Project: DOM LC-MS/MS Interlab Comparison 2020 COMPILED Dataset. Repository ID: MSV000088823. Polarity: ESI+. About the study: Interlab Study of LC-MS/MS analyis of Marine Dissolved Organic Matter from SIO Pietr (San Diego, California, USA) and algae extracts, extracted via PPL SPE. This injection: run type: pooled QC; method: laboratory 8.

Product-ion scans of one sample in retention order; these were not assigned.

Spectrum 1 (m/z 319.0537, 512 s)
strong (40-100%): [231.9951 250.0058 255.0110]
medium (10-40%): [273.0212 278.0270]
weak (0-10%): [213.9850 237.0004 296.0377]

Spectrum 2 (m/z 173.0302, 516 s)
strong (40-100%): [150.0143 173.0303]
medium (10-40%): [122.0195 132.0038 145.0354]
weak (0-10%): [99.0037 148.9770 149.9778]

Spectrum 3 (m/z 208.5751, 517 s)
strong (40-100%): [57.0707 165.0459 174.0511 188.0618]
medium (10-40%): [137.0145 156.0405 197.0672]
weak (0-10%): [146.0200 147.0352 160.0305]

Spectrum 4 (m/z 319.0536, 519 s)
strong (40-100%): [231.9952 250.0058 255.0112]
medium (10-40%): [273.0215 278.0269]
weak (0-10%): [213.9847 237.0007 296.0380 319.0539]

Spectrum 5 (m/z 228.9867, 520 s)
strong (40-100%): [57.0707 165.0458 188.0619 214.9925]
medium (10-40%): [156.0408 163.9404 164.9424 174.0511 181.9507 182.9527 186.9565 187.9586 197.0671 215.0056]
weak (0-10%): [128.9510 137.0147 146.9614 169.9777]

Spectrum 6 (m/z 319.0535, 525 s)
strong (40-100%): [231.9952 250.0058 255.0112]
medium (10-40%): [213.9852 232.1227 273.0218 278.0269 296.0378 319.0556]
weak (0-10%): [214.1110 218.7537 225.0904 237.0011 250.1328 255.1382]

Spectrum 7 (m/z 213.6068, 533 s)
strong (40-100%): [141.0005 158.0272]
medium (10-40%): [95.0497 128.9509]
weak (0-10%): [53.8943 57.0707 79.0827 96.1328 107.9342 123.9626 129.9230 157.8494 169.9775]

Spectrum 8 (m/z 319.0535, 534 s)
strong (40-100%): [231.9951 250.0057 255.0111 278.0270]
medium (10-40%): [220.8277 273.0217 296.0375]
weak (0-10%): [213.9850 220.8105 220.8425 220.8536 220.8633 225.0913 237.0008 319.0552]

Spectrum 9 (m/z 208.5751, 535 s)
strong (40-100%): [57.0707 165.0459 174.0512 188.0618]
medium (10-40%): [137.0146 146.0198 156.0403 197.0672]
weak (0-10%): [160.0306]

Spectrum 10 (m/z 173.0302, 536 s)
strong (40-100%): [122.0194 150.0142 173.0302]
medium (10-40%): [132.0037 145.0353]
weak (0-10%): [99.0037 148.9770]

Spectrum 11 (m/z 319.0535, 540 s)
strong (40-100%): [231.9951 250.0057 255.0110 278.0271]
medium (10-40%): [213.9850 220.8553 273.0211 296.0381]
weak (0-10%): [220.8196 220.8433 220.8659 225.0914 237.0010 319.0546]

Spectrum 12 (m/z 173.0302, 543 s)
strong (40-100%): [150.0142 173.0303]
medium (10-40%): [122.0195 132.0038 145.0353]
weak (0-10%): [99.0037 148.9772 149.9779]

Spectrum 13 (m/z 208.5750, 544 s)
strong (40-100%): [57.0707 165.0459 188.0618]
medium (10-40%): [137.0146 156.0404 174.0511 197.0671]
weak (0-10%): [146.0200 160.0308]

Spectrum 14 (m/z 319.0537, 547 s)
strong (40-100%): [231.9950 250.0057 255.0111 278.0272]
medium (10-40%): [220.8522 273.0217]
weak (0-10%): [213.9850 220.8145 220.8344 220.8641 237.0005 296.0378 319.0531]

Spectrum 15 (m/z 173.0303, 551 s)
strong (40-100%): [122.0195 150.0143 173.0303]
medium (10-40%): [132.0037 145.0353]
weak (0-10%): [99.0038 148.9772]

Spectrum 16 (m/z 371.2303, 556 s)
strong (40-100%): [330.2039]
medium (10-40%): [214.9977 215.0107]

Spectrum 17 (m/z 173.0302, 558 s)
strong (40-100%): [150.0143 173.0303]
medium (10-40%): [122.0195 132.0037 145.0354]
weak (0-10%): [99.0037 148.9771]

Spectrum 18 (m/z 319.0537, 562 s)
strong (40-100%): [231.9951 250.0058 255.0111]
medium (10-40%): [273.0215 278.0274]
weak (0-10%): [82.9483 124.0392 146.8869 204.2294 237.0019 272.1931 272.9515 296.0372 298.9328 315.7544]

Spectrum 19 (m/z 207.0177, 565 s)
strong (40-100%): [115.9644 133.9748 156.9907]
medium (10-40%): [165.9910 184.0016 207.0177]

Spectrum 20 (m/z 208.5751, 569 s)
strong (40-100%): [57.0707 165.0459 174.0511 188.0617]
medium (10-40%): [137.0145 156.0407 197.0670]
weak (0-10%): [56.9217 94.9984 123.9721 146.0198 160.0309 197.0222]

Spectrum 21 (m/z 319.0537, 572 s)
strong (40-100%): [218.8532 231.9950 250.0055 255.0110 278.0273]
medium (10-40%): [218.8401 273.0223 296.0377]
weak (0-10%): [53.0141 53.9929 66.9882 132.1517 213.9841 225.0903 237.0007 272.2309 316.2771 319.0542]

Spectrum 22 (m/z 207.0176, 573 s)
strong (40-100%): [115.9644 133.9747 156.9907]
medium (10-40%): [165.9909 184.0015 207.0175]

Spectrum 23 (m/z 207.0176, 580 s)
strong (40-100%): [115.9644 133.9747 156.9907]
medium (10-40%): [165.9910 184.0014 207.0175]

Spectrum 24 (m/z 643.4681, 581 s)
strong (40-100%): [137.0598 216.0651]
medium (10-40%): [216.0521 322.2376]
weak (0-10%): [50.9416 115.8533 139.1788 146.1385 198.1857 213.0230 290.9989 349.1695 552.4044 582.5109 637.1697]

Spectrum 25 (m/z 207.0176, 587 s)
strong (40-100%): [115.9644 156.9907]
medium (10-40%): [133.9748 165.9911 184.0016 207.0176]

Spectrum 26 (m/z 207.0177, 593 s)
strong (40-100%): [115.9644 156.9908]
medium (10-40%): [133.9748 165.9910 184.0018 207.0176]

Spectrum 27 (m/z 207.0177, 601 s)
strong (40-100%): [115.9644 156.9908]
medium (10-40%): [133.9748 165.9910 184.0018 207.0174]
weak (0-10%): [80.9484]

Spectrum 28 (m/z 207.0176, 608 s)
strong (40-100%): [115.9644 156.9907]
medium (10-40%): [133.9748 165.9910 184.0018 207.0176]

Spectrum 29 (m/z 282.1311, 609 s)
strong (40-100%): [282.1313]
medium (10-40%): [220.8773]
weak (0-10%): [51.9987 70.0131 174.8775 177.9406 197.0710 200.1100 220.8428 220.8903 277.9719]

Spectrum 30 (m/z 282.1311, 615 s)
strong (40-100%): [217.0829 282.1311]
weak (0-10%): [63.9259 167.8164 170.8697 217.0700]

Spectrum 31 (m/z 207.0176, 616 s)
strong (40-100%): [115.9644 133.9747 156.9907]
medium (10-40%): [165.9911 184.0017 207.0175]
weak (0-10%): [80.9484 107.0495 108.0528 165.1135]

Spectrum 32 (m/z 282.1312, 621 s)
strong (40-100%): [282.1312]
medium (10-40%): [218.8302]
weak (0-10%): [162.9686 164.8362 226.0140 229.7672 254.7384]

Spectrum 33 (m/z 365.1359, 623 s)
strong (40-100%): [365.1358]
medium (10-40%): [301.7055]
weak (0-10%): [97.8747 132.8690 200.9986 268.0138 319.2242]

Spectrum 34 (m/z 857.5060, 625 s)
strong (40-100%): [218.8984 631.4905]
medium (10-40%): [218.9114 319.2240 393.2608 857.5039]
weak (0-10%): [72.0182 77.9170 221.7853 261.9726 271.8865 512.4247 552.5814 558.5358]

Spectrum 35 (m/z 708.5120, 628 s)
strong (40-100%): [215.0054 439.2031 495.2663 551.3284 607.3906 663.4554]
medium (10-40%): [383.1402]
weak (0-10%): [57.0706 105.0704 358.2454]

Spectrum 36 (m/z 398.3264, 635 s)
strong (40-100%): [357.1468]
medium (10-40%): [220.9056]
weak (0-10%): [111.9009 121.0650 220.8867 283.3143 382.7599]

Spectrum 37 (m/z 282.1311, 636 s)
strong (40-100%): [282.1310]
medium (10-40%): [220.8940]
weak (0-10%): [64.0599 66.9944 78.1031 171.1328 181.9980 198.0126 200.1996 220.8627 220.9072]

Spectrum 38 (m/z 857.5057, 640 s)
strong (40-100%): [631.4907]
medium (10-40%): [220.8922 220.9051 319.2245 393.2615]
weak (0-10%): [375.2511 619.2755]

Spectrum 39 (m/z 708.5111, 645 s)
strong (40-100%): [439.2032 495.2657 551.3282 607.3908 663.4537]
medium (10-40%): [383.1403]

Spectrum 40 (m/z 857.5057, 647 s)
strong (40-100%): [631.4904]
medium (10-40%): [319.2243 393.2615]
weak (0-10%): [718.6399 857.5015]

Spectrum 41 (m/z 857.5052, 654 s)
strong (40-100%): [631.4905]
medium (10-40%): [215.8345 319.2243 393.2614]
weak (0-10%): [375.2500 619.2720 857.5021]

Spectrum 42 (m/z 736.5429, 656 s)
strong (40-100%): [74.0971]
weak (0-10%): [439.2023 495.2643]

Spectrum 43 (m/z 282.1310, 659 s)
strong (40-100%): [282.1312]
weak (0-10%): [51.0819 83.0864 98.0431 115.9299 141.9680 152.1982 220.8707 220.8902 220.9016 220.9122]

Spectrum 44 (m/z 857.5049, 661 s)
strong (40-100%): [631.4907]
medium (10-40%): [319.2242 393.2601]
weak (0-10%): [857.5044]

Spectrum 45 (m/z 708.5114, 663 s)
strong (40-100%): [439.2031 495.2658 551.3282 607.3905 663.4531]
medium (10-40%): [383.1405]

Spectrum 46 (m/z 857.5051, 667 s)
strong (40-100%): [215.2350 631.4905]
medium (10-40%): [319.2245 393.2614]
weak (0-10%): [313.2736 375.2511 857.5027]

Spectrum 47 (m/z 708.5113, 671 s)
strong (40-100%): [439.2033 495.2661 551.3291 607.3918 663.4551]
medium (10-40%): [220.8643 220.8833 220.8983 220.9095 383.1405]
weak (0-10%): [62.0811 220.9206 227.1140 291.1808 310.1527 328.1497 375.1530 701.0294]

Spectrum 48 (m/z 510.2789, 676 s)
strong (40-100%): [105.0703 406.2163]
medium (10-40%): [220.9279 302.1537]
weak (0-10%): [87.0444 89.0604 198.0913 220.8956 220.9139 220.9389 266.2827 510.2784]

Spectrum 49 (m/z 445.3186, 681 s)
strong (40-100%): [404.2913 422.3032 445.3128]
medium (10-40%): [74.0722 265.1487 280.1847 359.0303]

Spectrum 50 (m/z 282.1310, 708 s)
strong (40-100%): [282.1312]
weak (0-10%): [61.0931 69.0704 72.0450 83.0860 182.9226 195.7704 224.1398 278.0442]

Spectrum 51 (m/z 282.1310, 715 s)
strong (40-100%): [282.1311]
medium (10-40%): [215.9541]
weak (0-10%): [85.0243 97.1015 157.0470 200.2009 236.0356 247.2394]

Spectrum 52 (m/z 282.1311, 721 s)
strong (40-100%): [282.1310]
weak (0-10%): [72.0449 78.1135 82.0514 97.1016 128.0710 157.8448 162.1352]

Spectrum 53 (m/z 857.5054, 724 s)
strong (40-100%): [215.1654 631.4905]
medium (10-40%): [215.1522 319.2243 393.2615]
weak (0-10%): [66.0474 69.0243 77.9554 123.9895 213.8271 313.2738 375.2492 475.7901 661.0102 735.1631 857.5002]

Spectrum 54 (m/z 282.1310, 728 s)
strong (40-100%): [282.1311]
weak (0-10%): [72.0449 173.7917 200.2004]

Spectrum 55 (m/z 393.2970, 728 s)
strong (40-100%): [393.2970]
weak (0-10%): [58.9836 61.9542 141.1726 214.8050 307.6909]

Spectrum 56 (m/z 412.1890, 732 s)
strong (40-100%): [215.0106 215.0239 371.1626]
medium (10-40%): [412.1895]
weak (0-10%): [207.1946 267.8359 374.0871]

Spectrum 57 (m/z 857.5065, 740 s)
strong (40-100%): [631.4902]
medium (10-40%): [220.9250 220.9418 220.9538 319.2246]
weak (0-10%): [65.0772 109.9518 160.8902 220.9032 393.2610 544.1096 619.2753]

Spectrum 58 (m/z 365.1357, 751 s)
strong (40-100%): [215.9758 365.1360]
weak (0-10%): [54.9383 87.0503 168.8004 286.7268 286.7556 301.7031 319.2243]

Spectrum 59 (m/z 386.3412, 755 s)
strong (40-100%): [386.3413]
weak (0-10%): [64.8992 76.9600 83.9099 106.0655 163.1475 178.2007 270.2192 281.3221 303.7057 304.2632 342.1058]

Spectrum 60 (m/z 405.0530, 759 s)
strong (40-100%): [405.0531]
medium (10-40%): [328.0139]
weak (0-10%): [58.0045 72.0583 74.0071 99.9004 165.8026 315.1935 321.9438 328.3769 330.8016]

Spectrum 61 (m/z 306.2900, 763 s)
strong (40-100%): [306.2902]
medium (10-40%): [137.0596]
weak (0-10%): [51.9933 58.0276 60.9336 78.0969 125.1076 220.9341 220.9570 220.9696 258.9713 283.1122]

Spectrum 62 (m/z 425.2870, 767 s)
strong (40-100%): [425.2867]
weak (0-10%): [113.9882 170.1543 249.7215 301.6837 341.0716 350.0186]

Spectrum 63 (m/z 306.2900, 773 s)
strong (40-100%): [306.2902]
medium (10-40%): [137.0596]
weak (0-10%): [73.1035 125.1073 151.9066 213.0912 220.9482 220.9769 220.9871 266.0954 274.9374]

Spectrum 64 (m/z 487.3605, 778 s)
strong (40-100%): [487.3605]
medium (10-40%): [215.2423 215.2556]
weak (0-10%): [56.9754 63.9477 69.9251 251.8875 267.8863 333.9675 460.4125]

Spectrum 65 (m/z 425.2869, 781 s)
strong (40-100%): [425.2873]
medium (10-40%): [219.9982]
weak (0-10%): [88.8801 118.9978 145.0315 155.1704 193.2369 220.0118 297.1917 301.7038 357.1472 362.9402]

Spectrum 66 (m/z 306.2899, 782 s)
strong (40-100%): [306.2900]
medium (10-40%): [137.0596]
weak (0-10%): [61.9985 62.0005 96.8572 96.8888 112.8393 125.1072 128.0327 179.9152 220.7451 228.7667]

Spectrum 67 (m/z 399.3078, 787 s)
strong (40-100%): [399.3078]
weak (0-10%): [67.0837 76.9554 80.9499 108.0903 120.0816 134.0597 159.0643 178.2111 245.1815 358.1503]

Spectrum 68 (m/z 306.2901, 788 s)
strong (40-100%): [306.2902]
medium (10-40%): [137.0596]
weak (0-10%): [63.9126 96.9720 125.1075]

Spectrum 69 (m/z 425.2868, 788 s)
strong (40-100%): [425.2872]
medium (10-40%): [215.8674 215.8808]
weak (0-10%): [301.7041 311.9649 357.1490]

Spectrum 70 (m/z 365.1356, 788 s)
strong (40-100%): [365.1357]
medium (10-40%): [220.9766]
weak (0-10%): [60.0253 71.8849 73.9022 90.9421 101.8631 126.0489 142.0300 220.9423 220.9889 290.3107 301.6866 302.7354 319.2246 331.3750]

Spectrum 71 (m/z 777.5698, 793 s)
strong (40-100%): [777.5703]
weak (0-10%): [82.9312 120.8399 122.8836 126.9541]

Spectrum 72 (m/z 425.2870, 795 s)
strong (40-100%): [425.2873]
weak (0-10%): [123.9997 170.9095 172.8078 173.0209 224.1817 301.6837 307.7808]

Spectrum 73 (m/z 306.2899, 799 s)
strong (40-100%): [306.2902]
medium (10-40%): [137.0597]
weak (0-10%): [63.0019 125.1074 128.0304 150.8817 187.0207 207.1851 224.2123]

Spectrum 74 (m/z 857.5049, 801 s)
strong (40-100%): [631.4900]
medium (10-40%): [220.9755 220.9884 319.2239 393.2609]
weak (0-10%): [82.9110 104.0074 194.0842 233.1765 312.0328 562.0201 573.7219 583.3401 759.1899 857.5027]
